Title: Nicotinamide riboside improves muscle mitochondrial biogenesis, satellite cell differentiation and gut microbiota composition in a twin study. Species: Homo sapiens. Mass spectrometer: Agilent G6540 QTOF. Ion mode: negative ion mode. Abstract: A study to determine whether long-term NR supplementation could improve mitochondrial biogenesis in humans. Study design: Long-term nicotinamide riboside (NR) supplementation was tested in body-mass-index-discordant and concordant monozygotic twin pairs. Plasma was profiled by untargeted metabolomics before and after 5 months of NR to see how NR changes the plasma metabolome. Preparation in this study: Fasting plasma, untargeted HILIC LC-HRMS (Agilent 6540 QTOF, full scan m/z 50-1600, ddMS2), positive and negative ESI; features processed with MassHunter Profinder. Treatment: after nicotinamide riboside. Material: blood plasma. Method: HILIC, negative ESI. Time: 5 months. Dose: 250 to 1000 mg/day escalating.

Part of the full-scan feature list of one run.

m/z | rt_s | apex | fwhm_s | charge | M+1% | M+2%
588.996 | 264 | 1.1e3 | 19 | - | - | -
655.000 | 264 | 8.5e2 | 19 | - | - | -
651.007 | 264 | 7.9e2 | 13 | - | - | -
458.990 | 265 | 1.2e3 | 14 | - | - | -
296.996 | 265 | 1.1e3 | 9 | - | - | -
420.998 | 265 | 1.1e3 | 4 | - | - | -
544.992 | 265 | 9.8e2 | 32 | - | - | -
338.996 | 265 | 9.7e2 | 25 | - | - | -
679.004 | 265 | 9.5e2 | 18 | - | - | -
568.997 | 265 | 9.3e2 | 12 | - | - | -
746.996 | 265 | 9.1e2 | 3 | - | - | -
432.997 | 265 | 9.0e2 | 7 | - | - | -
619.001 | 265 | 8.9e2 | 26 | - | - | -
674.999 | 265 | 8.8e2 | 20 | - | - | -
468.997 | 265 | 8.7e2 | 17 | - | - | -
801.008 | 265 | 8.3e2 | 18 | - | - | -
767.001 | 265 | 8.1e2 | 14 | - | - | -
603.003 | 265 | 8.0e2 | 12 | - | - | -
526.995 | 265 | 1.2e3 | 22 | - | - | -
536.999 | 265 | 1.2e3 | 17 | - | - | -
498.998 | 265 | 1.1e3 | 13 | - | - | -
336.992 | 265 | 1.1e3 | 16 | - | - | -
284.998 | 265 | 9.2e2 | 18 | - | - | -
505.003 | 265 | 8.9e2 | 3 | - | - | -
552.995 | 265 | 8.4e2 | 12 | - | - | -
226.995 | 266 | 1.2e3 | 26 | - | - | -
470.997 | 266 | 1.1e3 | 7 | - | - | -
314.992 | 266 | 1.1e3 | 17 | - | - | -
564.996 | 266 | 1.1e3 | 9 | - | - | -
620.996 | 266 | 1.0e3 | 14 | - | - | -
622.996 | 266 | 9.8e2 | 14 | - | - | -
394.991 | 266 | 9.7e2 | 6 | - | - | -
633.002 | 266 | 9.5e2 | 15 | - | - | -
317.002 | 266 | 9.2e2 | 6 | - | - | -
378.996 | 266 | 8.9e2 | 12 | - | - | -
291.005 | 266 | 8.6e2 | 10 | - | - | -
744.989 | 266 | 8.2e2 | 19 | - | - | -
424.996 | 266 | 8.1e2 | 6 | - | - | -
515.001 | 266 | 1.0e3 | 21 | - | - | -
624.999 | 266 | 9.5e2 | 18 | - | - | -
403.000 | 266 | 9.4e2 | 6 | - | - | -
592.996 | 266 | 9.2e2 | 18 | - | - | -
366.995 | 266 | 9.1e2 | 6 | - | - | -
752.993 | 266 | 9.1e2 | 4 | - | - | -
330.987 | 266 | 8.8e2 | 9 | - | - | -
468.990 | 267 | 1.0e3 | 10 | - | - | -
130.993 | 267 | 1.0e3 | 12 | - | - | -
647.006 | 267 | 9.8e2 | 12 | - | - | -
516.997 | 267 | 9.7e2 | 10 | - | - | -
418.992 | 267 | 9.7e2 | 8 | - | - | -
783.001 | 267 | 8.6e2 | 7 | - | - | -
789.001 | 267 | 8.3e2 | 12 | - | - | -
683.007 | 267 | 8.3e2 | 5 | - | - | -
456.992 | 268 | 1.1e3 | 7 | - | - | -
370.991 | 268 | 9.9e2 | 19 | - | - | -
617.000 | 268 | 9.7e2 | 13 | - | - | -
779.006 | 268 | 9.6e2 | 12 | - | - | -
432.999 | 268 | 8.8e2 | 2 | - | - | -
480.993 | 268 | 8.7e2 | 12 | - | - | -
614.993 | 268 | 8.6e2 | 13 | - | - | -
698.996 | 268 | 8.5e2 | 14 | - | - | -
741.002 | 268 | 8.2e2 | 18 | - | - | -
436.997 | 268 | 1.2e3 | 16 | - | - | -
230.989 | 268 | 1.0e3 | 28 | - | - | -
600.995 | 268 | 9.5e2 | 23 | - | - | -
604.996 | 268 | 9.4e2 | 20 | - | - | -
669.003 | 268 | 8.7e2 | 21 | - | - | -
430.995 | 268 | 8.7e2 | 17 | - | - | -
332.995 | 268 | 8.3e2 | 9 | - | - | -
306.995 | 268 | 7.9e2 | 6 | - | - | -
348.992 | 269 | 9.5e2 | 6 | - | - | -
396.989 | 269 | 9.4e2 | 10 | - | - | -
610.994 | 269 | 9.3e2 | 12 | - | - | -
262.993 | 269 | 8.9e2 | 36 | - | - | -
729.001 | 269 | 8.9e2 | 39 | 1 | 42 | 91
534.997 | 269 | 8.9e2 | 21 | - | - | -
444.993 | 269 | 8.4e2 | 5 | - | - | -
448.992 | 269 | 8.3e2 | 7 | - | - | -
626.998 | 269 | 8.1e2 | 10 | - | - | -
344.988 | 269 | 1.2e3 | 13 | - | - | -
306.999 | 269 | 1.1e3 | 11 | - | - | -
490.997 | 269 | 1.1e3 | 14 | - | - | -
599.001 | 269 | 1.0e3 | 15 | - | - | -
386.989 | 269 | 9.7e2 | 10 | - | - | -
372.996 | 269 | 9.7e2 | 10 | - | - | -
382.996 | 269 | 9.5e2 | 34 | - | - | -
250.994 | 269 | 9.3e2 | 8 | - | - | -
638.995 | 269 | 8.8e2 | 6 | - | - | -
572.995 | 269 | 8.3e2 | 10 | - | - | -
770.996 | 269 | 8.2e2 | 10 | - | - | -
428.991 | 269 | 7.9e2 | 10 | - | - | -
504.996 | 270 | 1.2e3 | 9 | - | - | -
426.994 | 270 | 9.6e2 | 10 | - | - | -
558.999 | 270 | 9.5e2 | 20 | - | - | -
694.998 | 270 | 8.8e2 | 15 | - | - | -
780.996 | 270 | 8.6e2 | 9 | - | - | -
530.996 | 270 | 8.3e2 | 7 | - | - | -
578.996 | 270 | 8.1e2 | 6 | - | - | -
470.996 | 270 | 8.1e2 | 6 | - | - | -
461.000 | 270 | 8.0e2 | 11 | - | - | -
421.000 | 270 | 7.9e2 | 5 | - | - | -
464.997 | 271 | 1.0e3 | 11 | - | - | -
453.000 | 271 | 9.8e2 | 7 | - | - | -
627.007 | 271 | 9.7e2 | 8 | - | - | -
318.985 | 271 | 9.4e2 | 9 | - | - | -
354.989 | 271 | 9.0e2 | 6 | - | - | -
702.998 | 271 | 8.9e2 | 11 | - | - | -
180.989 | 271 | 8.8e2 | 44 | - | - | -
697.001 | 271 | 8.7e2 | 13 | - | - | -
587.003 | 271 | 8.3e2 | 7 | - | - | -
615.005 | 271 | 8.2e2 | 7 | - | - | -
753.000 | 271 | 8.2e2 | 9 | - | - | -
739.002 | 271 | 8.0e2 | 12 | - | - | -
590.991 | 271 | 9.3e2 | 5 | - | - | -
334.994 | 271 | 9.2e2 | 9 | - | - | -
283.000 | 271 | 7.9e2 | 4 | - | - | -
344.983 | 272 | 1.2e3 | 4 | - | - | -
637.002 | 272 | 1.0e3 | 4 | - | - | -
312.992 | 272 | 9.3e2 | 18 | - | - | -
719.006 | 272 | 9.0e2 | 2 | - | - | -
366.993 | 272 | 8.4e2 | 4 | - | - | -
923.008 | 272 | 8.2e2 | 55 | - | - | -
488.995 | 272 | 1.1e3 | 20 | - | - | -
483.003 | 272 | 1.0e3 | 4 | - | - | -
1033.991 | 272 | 9.8e2 | 23 | - | - | -
649.002 | 272 | 9.4e2 | 14 | - | - | -
400.989 | 272 | 8.8e2 | 9 | - | - | -
566.994 | 272 | 8.6e2 | 3 | - | - | -
230.985 | 272 | 8.6e2 | 5 | - | - | -
619.005 | 272 | 8.0e2 | 4 | - | - | -
797.003 | 273 | 8.9e2 | 11 | - | - | -
490.992 | 273 | 7.9e2 | 5 | - | - | -
440.997 | 274 | 1.1e3 | 5 | - | - | -
826.851 | 275 | 1.2e3 | 4 | - | - | -
1336.761 | 279 | 1.1e3 | 10 | - | - | -
1404.744 | 279 | 9.5e2 | 9 | - | - | -
1030.815 | 280 | 1.3e3 | 10 | - | - | -
962.826 | 280 | 1.1e3 | 10 | - | - | -
1302.765 | 280 | 8.5e2 | 9 | - | - | -
1234.779 | 281 | 9.1e2 | 9 | - | - | -
521.914 | 282 | 9.3e2 | 6 | - | - | -
997.322 | 282 | 8.4e2 | 4 | - | - | -
758.868 | 282 | 9.0e2 | 6 | - | - | -
826.855 | 282 | 8.4e2 | 7 | - | - | -
316.987 | 283 | 9.6e2 | 7 | - | - | -
412.993 | 283 | 8.5e2 | 9 | - | - | -
585.000 | 283 | 8.0e2 | 20 | - | - | -
433.001 | 283 | 7.9e2 | 4 | - | - | -
368.992 | 283 | 8.7e2 | 7 | - | - | -
606.992 | 283 | 8.0e2 | 10 | - | - | -
356.997 | 284 | 1.1e3 | 14 | - | - | -
502.999 | 284 | 9.7e2 | 25 | - | - | -
521.000 | 284 | 8.3e2 | 7 | - | - | -
452.998 | 284 | 8.3e2 | 8 | - | - | -
674.997 | 284 | 7.9e2 | 7 | - | - | -
418.994 | 285 | 1.2e3 | 5 | - | - | -
458.996 | 285 | 9.7e2 | 9 | - | - | -
394.989 | 285 | 8.0e2 | 6 | - | - | -
487.000 | 286 | 9.3e2 | 10 | - | - | -
488.999 | 286 | 8.8e2 | 12 | - | - | -
186.103 | 287 | 9.5e2 | 45 | - | - | -
322.993 | 287 | 1.0e3 | 5 | - | - | -
340.998 | 287 | 8.6e2 | 10 | - | - | -
334.993 | 287 | 8.4e2 | 12 | - | - | -
490.998 | 287 | 8.1e2 | 7 | - | - | -
376.988 | 288 | 1.3e3 | 10 | - | - | -
566.999 | 288 | 9.6e2 | 15 | - | - | -
568.999 | 288 | 9.1e2 | 14 | - | - | -
250.993 | 288 | 9.0e2 | 4 | - | - | -
666.991 | 288 | 8.4e2 | 7 | - | - | -
388.995 | 288 | 8.1e2 | 15 | - | - | -
371.001 | 288 | 7.9e2 | 10 | - | - | -
440.996 | 288 | 1.1e3 | 10 | - | - | -
276.996 | 288 | 8.6e2 | 5 | - | - | -
553.003 | 288 | 7.9e2 | 9 | - | - | -
400.992 | 288 | 7.9e2 | 7 | - | - | -
218.989 | 290 | 1.0e3 | 10 | - | - | -
420.997 | 290 | 8.8e2 | 15 | - | - | -
482.998 | 291 | 1.0e3 | 15 | - | - | -
681.002 | 291 | 7.9e2 | 14 | - | - | -
440.998 | 291 | 1.0e3 | 9 | - | - | -
453.001 | 291 | 9.5e2 | 5 | - | - | -
508.994 | 291 | 9.1e2 | 19 | - | - | -
698.995 | 291 | 8.2e2 | 7 | - | - | -
538.994 | 292 | 8.9e2 | 26 | - | - | -
259.002 | 292 | 8.4e2 | 13 | - | - | -
686.999 | 292 | 8.2e2 | 12 | - | - | -
298.994 | 292 | 7.9e2 | 7 | - | - | -
543.002 | 293 | 8.7e2 | 14 | - | - | -
505.006 | 293 | 8.7e2 | 6 | - | - | -
320.996 | 293 | 8.4e2 | 18 | - | - | -
394.984 | 293 | 1.1e3 | 6 | - | - | -
464.996 | 293 | 8.2e2 | 17 | - | - | -
472.998 | 294 | 1.0e3 | 15 | - | - | -
430.997 | 294 | 1.0e3 | 6 | - | - | -
615.005 | 294 | 8.0e2 | 5 | - | - | -
450.997 | 295 | 8.5e2 | 13 | - | - | -
458.991 | 296 | 1.1e3 | 13 | - | - | -
314.992 | 296 | 9.7e2 | 46 | - | - | -
514.997 | 296 | 9.4e2 | 21 | - | - | -
274.993 | 296 | 9.2e2 | 12 | - | - | -
412.996 | 296 | 8.0e2 | 8 | - | - | -
318.989 | 296 | 1.1e3 | 11 | - | - | -
256.990 | 296 | 1.0e3 | 7 | - | - | -
379.007 | 296 | 9.2e2 | 2 | - | - | -
725.003 | 296 | 9.2e2 | 14 | - | - | -
580.996 | 296 | 8.3e2 | 26 | - | - | -
739.009 | 296 | 8.2e2 | 6 | - | - | -
423.005 | 297 | 8.5e2 | 16 | - | - | -
436.995 | 297 | 8.2e2 | 5 | - | - | -
376.986 | 298 | 9.7e2 | 5 | - | - | -
769.002 | 299 | 8.6e2 | 12 | - | - | -
456.991 | 299 | 8.4e2 | 20 | - | - | -
594.994 | 299 | 8.3e2 | 11 | - | - | -
520.999 | 299 | 8.2e2 | 16 | - | - | -
366.995 | 299 | 8.1e2 | 20 | - | - | -
500.997 | 299 | 1.1e3 | 7 | - | - | -
598.994 | 299 | 8.8e2 | 17 | - | - | -
384.993 | 299 | 8.1e2 | 15 | - | - | -
550.995 | 299 | 7.9e2 | 6 | - | - | -
180.987 | 300 | 1.2e3 | 6 | - | - | -
350.991 | 300 | 1.2e3 | 12 | - | - | -
468.993 | 300 | 1.2e3 | 23 | - | - | -
562.996 | 300 | 9.2e2 | 14 | - | - | -
466.997 | 300 | 8.0e2 | 10 | - | - | -
336.988 | 301 | 9.9e2 | 13 | - | - | -
451.000 | 301 | 9.0e2 | 4 | - | - | -
488.995 | 301 | 8.8e2 | 4 | - | - | -
414.997 | 301 | 8.6e2 | 32 | - | - | -
647.002 | 301 | 8.6e2 | 23 | - | - | -
705.002 | 301 | 8.5e2 | 17 | - | - | -
410.998 | 301 | 8.3e2 | 7 | - | - | -
336.993 | 301 | 1.1e3 | 8 | - | - | -
438.997 | 301 | 1.0e3 | 4 | - | - | -
340.997 | 301 | 1.0e3 | 4 | - | - | -
444.987 | 301 | 9.4e2 | 9 | - | - | -
476.993 | 301 | 9.0e2 | 5 | - | - | -
215.032 | 301 | 8.9e2 | 4 | - | - | -
540.995 | 301 | 8.7e2 | 54 | - | - | -
703.004 | 301 | 8.3e2 | 9 | - | - | -
819.009 | 301 | 8.2e2 | 8 | - | - | -
708.999 | 301 | 8.1e2 | 24 | - | - | -
318.985 | 302 | 1.2e3 | 12 | - | - | -
516.997 | 302 | 1.1e3 | 20 | - | - | -
344.989 | 302 | 1.1e3 | 7 | - | - | -
522.998 | 302 | 1.0e3 | 25 | - | - | -
470.995 | 302 | 9.4e2 | 17 | - | - | -
604.998 | 302 | 9.3e2 | 67 | - | - | -
338.996 | 302 | 9.1e2 | 8 | - | - | -
637.001 | 302 | 9.1e2 | 37 | - | - | -
571.001 | 302 | 9.1e2 | 6 | - | - | -
621.009 | 302 | 8.1e2 | 13 | - | - | -
458.998 | 302 | 7.9e2 | 3 | - | - | -
430.994 | 302 | 9.4e2 | 20 | - | - | -
418.991 | 302 | 8.9e2 | 10 | - | - | -
435.000 | 302 | 8.2e2 | 6 | - | - | -
382.998 | 302 | 8.2e2 | 22 | - | - | -
420.996 | 302 | 7.9e2 | 7 | - | - | -
370.997 | 303 | 9.7e2 | 21 | - | - | -
615.006 | 303 | 8.7e2 | 5 | - | - | -
733.001 | 303 | 7.9e2 | 42 | - | - | -
386.994 | 304 | 1.0e3 | 8 | - | - | -
456.996 | 304 | 9.9e2 | 28 | - | - | -
296.997 | 304 | 8.5e2 | 18 | - | - | -
402.998 | 304 | 7.9e2 | 33 | - | - | -
452.923 | 304 | 8.1e2 | 15 | - | - | -
602.999 | 304 | 8.0e2 | 17 | - | - | -
306.998 | 305 | 8.7e2 | 15 | - | - | -
418.994 | 305 | 9.8e2 | 17 | - | - | -
374.993 | 305 | 9.0e2 | 7 | - | - | -
404.997 | 305 | 8.4e2 | 7 | - | - | -
368.984 | 306 | 9.9e2 | 4 | - | - | -
306.995 | 306 | 8.0e2 | 5 | - | - | -
334.992 | 307 | 8.8e2 | 7 | - | - | -
528.994 | 307 | 8.5e2 | 7 | - | - | -
697.002 | 307 | 8.1e2 | 9 | - | - | -
366.993 | 307 | 8.0e2 | 4 | - | - | -
711.004 | 308 | 8.2e2 | 4 | - | - | -
558.989 | 309 | 9.2e2 | 23 | - | - | -
596.994 | 309 | 8.5e2 | 6 | - | - | -
508.988 | 309 | 8.3e2 | 9 | - | - | -
250.991 | 309 | 8.0e2 | 6 | - | - | -
546.994 | 309 | 7.9e2 | 4 | - | - | -
426.984 | 309 | 1.3e3 | 10 | - | - | -
749.005 | 309 | 8.1e2 | 24 | - | - | -
474.992 | 310 | 1.1e3 | 10 | - | - | -
440.996 | 310 | 1.1e3 | 22 | - | - | -
611.001 | 310 | 8.3e2 | 31 | - | - | -
444.982 | 310 | 1.1e3 | 12 | - | - | -
398.997 | 310 | 9.9e2 | 15 | - | - | -
450.996 | 310 | 9.4e2 | 6 | - | - | -
715.003 | 310 | 9.3e2 | 23 | - | - | -
410.992 | 310 | 8.8e2 | 5 | - | - | -
500.994 | 310 | 8.2e2 | 11 | - | - | -
616.992 | 310 | 7.9e2 | 8 | - | - | -
554.999 | 311 | 1.1e3 | 24 | - | - | -
350.992 | 311 | 1.0e3 | 17 | - | - | -
494.988 | 311 | 9.5e2 | 10 | - | - | -
694.990 | 311 | 9.2e2 | 6 | - | - | -
154.972 | 311 | 8.6e2 | 7 | - | - | -
436.988 | 311 | 8.4e2 | 6 | - | - | -
737.000 | 311 | 7.9e2 | 16 | - | - | -
353.003 | 312 | 1.2e3 | 4 | - | - | -
587.000 | 312 | 9.7e2 | 25 | - | - | -
212.996 | 312 | 9.6e2 | 8 | - | - | -
404.990 | 312 | 8.6e2 | 7 | - | - | -
649.001 | 312 | 8.1e2 | 20 | - | - | -
514.998 | 312 | 9.9e2 | 4 | - | - | -
618.998 | 312 | 9.1e2 | 23 | - | - | -
462.993 | 312 | 9.0e2 | 8 | - | - | -
632.995 | 312 | 8.7e2 | 5 | - | - | -
222.998 | 312 | 8.6e2 | 10 | - | - | -
476.988 | 312 | 8.5e2 | 6 | - | - | -
290.999 | 312 | 8.3e2 | 10 | - | - | -
406.996 | 313 | 1.1e3 | 16 | - | - | -
386.992 | 313 | 9.7e2 | 23 | - | - | -
654.999 | 313 | 8.9e2 | 15 | - | - | -
627.005 | 313 | 8.4e2 | 2 | - | - | -
534.999 | 313 | 8.4e2 | 24 | - | - | -
614.997 | 313 | 1.1e3 | 7 | - | - | -
300.993 | 313 | 1.1e3 | 31 | - | - | -
518.991 | 313 | 1.1e3 | 7 | - | - | -
434.999 | 314 | 1.1e3 | 15 | - | - | -
442.993 | 314 | 1.0e3 | 21 | - | - | -
520.999 | 314 | 8.5e2 | 7 | - | - | -
600.998 | 314 | 8.1e2 | 17 | - | - | -
500.993 | 315 | 1.2e3 | 6 | - | - | -
452.998 | 315 | 1.2e3 | 41 | - | - | -
468.994 | 315 | 1.1e3 | 39 | - | - | -
563.002 | 315 | 9.9e2 | 28 | - | - | -
578.999 | 315 | 8.5e2 | 21 | - | - | -
564.998 | 315 | 8.4e2 | 7 | - | - | -
334.992 | 315 | 8.1e2 | 15 | - | - | -
426.992 | 315 | 1.0e3 | 10 | - | - | -
548.997 | 315 | 9.8e2 | 32 | - | - | -
572.996 | 315 | 9.7e2 | 34 | - | - | -
753.002 | 315 | 9.1e2 | 15 | - | - | -
612.999 | 315 | 8.9e2 | 29 | - | - | -
291.003 | 315 | 8.8e2 | 12 | - | - | -
532.996 | 315 | 8.4e2 | 22 | - | - | -
666.998 | 315 | 8.2e2 | 16 | - | - | -
483.002 | 316 | 1.0e3 | 13 | - | - | -
300.996 | 316 | 9.6e2 | 6 | - | - | -
274.995 | 316 | 9.1e2 | 20 | - | - | -
464.997 | 316 | 9.0e2 | 9 | - | - | -
571.006 | 316 | 8.5e2 | 9 | - | - | -
783.003 | 316 | 8.1e2 | 43 | - | - | -
242.988 | 316 | 8.1e2 | 14 | - | - | -
596.996 | 316 | 8.0e2 | 5 | - | - | -
691.002 | 316 | 8.0e2 | 21 | - | - | -
731.000 | 316 | 8.0e2 | 10 | - | - | -
484.997 | 316 | 1.1e3 | 16 | - | - | -
450.993 | 316 | 1.0e3 | 5 | - | - | -
382.998 | 316 | 9.9e2 | 9 | - | - | -
581.004 | 316 | 9.6e2 | 6 | - | - | -
372.997 | 316 | 9.3e2 | 8 | - | - | -
660.999 | 316 | 8.6e2 | 21 | - | - | -
414.994 | 316 | 8.6e2 | 4 | - | - | -
168.990 | 316 | 8.4e2 | 25 | - | - | -
486.998 | 316 | 8.4e2 | 25 | - | - | -
729.002 | 316 | 8.3e2 | 17 | - | - | -
672.998 | 316 | 8.1e2 | 26 | - | - | -
682.997 | 316 | 8.1e2 | 12 | - | - | -
224.997 | 316 | 8.0e2 | 22 | - | - | -
317.000 | 316 | 8.0e2 | 4 | - | - | -
118.992 | 317 | 1.2e3 | 9 | - | - | -
356.995 | 317 | 1.0e3 | 10 | - | - | -
314.989 | 317 | 9.3e2 | 9 | - | - | -
680.997 | 317 | 8.6e2 | 9 | - | - | -
268.987 | 318 | 1.2e3 | 37 | - | - | -
418.998 | 318 | 1.1e3 | 7 | - | - | -
510.999 | 318 | 1.0e3 | 12 | - | - | -
560.997 | 318 | 9.6e2 | 13 | - | - | -
505.001 | 318 | 9.5e2 | 12 | - | - | -
388.999 | 318 | 9.5e2 | 26 | - | - | -
590.995 | 318 | 9.3e2 | 30 | - | - | -
304.993 | 318 | 9.2e2 | 7 | - | - | -
373.003 | 318 | 8.9e2 | 6 | - | - | -
322.995 | 318 | 8.9e2 | 25 | - | - | -
312.988 | 318 | 8.6e2 | 13 | - | - | -
492.995 | 318 | 8.1e2 | 12 | - | - | -
518.997 | 318 | 1.1e3 | 13 | - | - | -
422.998 | 318 | 1.1e3 | 25 | - | - | -
392.993 | 318 | 9.9e2 | 21 | - | - | -
286.990 | 318 | 9.7e2 | 15 | - | - | -
582.994 | 318 | 9.1e2 | 17 | - | - | -
635.005 | 318 | 8.9e2 | 10 | - | - | -
467.003 | 318 | 8.0e2 | 5 | - | - | -
376.994 | 319 | 1.1e3 | 7 | - | - | -
254.993 | 319 | 1.0e3 | 9 | - | - | -
336.992 | 319 | 9.4e2 | 22 | - | - | -
542.998 | 319 | 9.3e2 | 8 | - | - | -
508.994 | 319 | 8.7e2 | 12 | - | - | -
364.997 | 319 | 8.4e2 | 4 | - | - | -
526.990 | 319 | 8.4e2 | 10 | - | - | -
222.983 | 319 | 8.3e2 | 11 | - | - | -
757.005 | 319 | 8.0e2 | 7 | - | - | -
306.998 | 320 | 1.2e3 | 21 | - | - | -
454.998 | 320 | 1.2e3 | 34 | - | - | -
394.987 | 320 | 1.1e3 | 6 | - | - | -
